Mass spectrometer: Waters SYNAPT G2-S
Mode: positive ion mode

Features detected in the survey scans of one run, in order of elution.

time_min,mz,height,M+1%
7.90,696.434,1.1e3,-
7.90,713.332,1.0e3,-
7.90,161.980,9.9e2,-
7.91,432.278,1.5e3,-
7.91,1074.272,9.1e2,-
7.93,429.234,1.4e3,-
7.93,349.182,1.3e3,-
7.93,560.326,1.1e3,-
7.95,453.208,2.5e3,-
7.95,231.251,1.6e3,-
7.95,537.229,1.2e3,-
7.95,388.251,1.1e3,-
7.95,760.456,9.6e2,-
7.96,177.112,5.4e3,-
7.96,348.328,2.1e3,-
7.96,716.429,1.1e3,-
7.96,672.905,9.9e2,-
7.98,648.378,1.3e3,-
7.98,675.188,1.3e3,-
7.98,562.337,8.7e2,-
8.00,519.176,1.0e3,-
8.00,499.104,9.2e2,-
8.02,650.391,1.3e3,-
8.02,379.134,8.0e2,-
8.03,343.295,1.8e3,-
8.03,581.253,1.2e3,-
8.03,224.128,8.9e2,-
8.05,738.442,1.2e3,-
8.05,176.962,1.0e3,-
8.13,545.317,9.6e2,-
8.13,365.105,8.4e2,-
8.15,694.419,1.3e3,-
8.15,652.407,1.2e3,-
8.15,210.123,1.0e3,-
8.16,132.103,4.1e3,-
8.16,669.308,1.2e3,-
8.18,497.238,1.4e3,-
8.18,383.248,1.3e3,-
8.18,214.850,7.4e2,-
8.22,676.203,1.2e3,-
8.25,560.326,8.4e2,-
8.27,584.352,8.7e2,-
8.28,752.220,2.2e3,-
8.28,606.366,1.4e3,-
8.28,410.284,9.2e2,-
8.30,280.096,3.6e3,-
8.32,437.232,1.1e3,-
8.32,162.113,1.0e3,-
8.32,429.240,9.9e2,-
8.32,177.127,7.5e2,-
8.34,236.928,1.2e3,-
8.34,459.282,9.4e2,-
8.35,219.175,1.2e3,-
8.37,625.277,9.4e2,-
8.40,497.233,2.3e3,-
8.40,694.422,1.6e3,-
8.40,240.269,1.0e3,-
8.40,673.337,8.6e2,-
8.42,581.255,1.2e3,-
8.42,176.962,1.0e3,-
8.44,324.251,1.7e3,-
8.47,410.284,1.1e3,-
8.47,393.209,1.0e3,-
8.50,210.124,7.7e2,-
8.52,537.229,9.4e2,-
8.57,585.286,1.5e3,-
8.57,224.128,8.9e2,-
8.59,409.177,1.9e3,-
8.59,212.237,1.2e3,-
8.59,228.090,1.1e3,-
8.62,694.415,1.2e3,-
8.62,393.207,1.2e3,-
8.62,429.240,9.8e2,-
8.66,648.376,1.0e3,-
8.67,713.336,9.0e2,-
8.69,383.251,1.2e3,-
8.71,415.252,1.3e3,-
8.71,139.051,8.3e2,-
8.72,349.181,1.1e3,-
8.74,158.951,3.7e3,-
8.74,321.253,1.3e3,-
8.74,581.257,1.0e3,-
8.78,176.962,1.3e3,-
8.78,375.097,1.2e3,-
8.78,228.090,1.1e3,-
8.80,177.128,9.2e2,-
8.84,650.392,1.4e3,-
8.84,629.314,9.1e2,-
8.86,236.164,9.3e2,-
8.87,429.236,1.1e3,-
8.87,104.107,1.1e3,-
8.89,383.249,1.2e3,-
8.89,604.350,1.1e3,-
8.91,584.352,1.2e3,-
8.91,648.376,1.1e3,-
8.94,410.283,9.2e2,-
8.98,608.382,1.7e3,-
8.98,156.962,1.6e3,-
8.99,459.277,9.2e2,-
9.03,139.050,8.8e2,-
